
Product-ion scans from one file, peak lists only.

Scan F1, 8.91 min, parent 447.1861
++++ above 60% of base peak: 135.081. +++ 25-60%: 231.103. ++ 5-25%: 97.007 105.068 201.088 219.101 295.104 315.146 368.055 369.065.
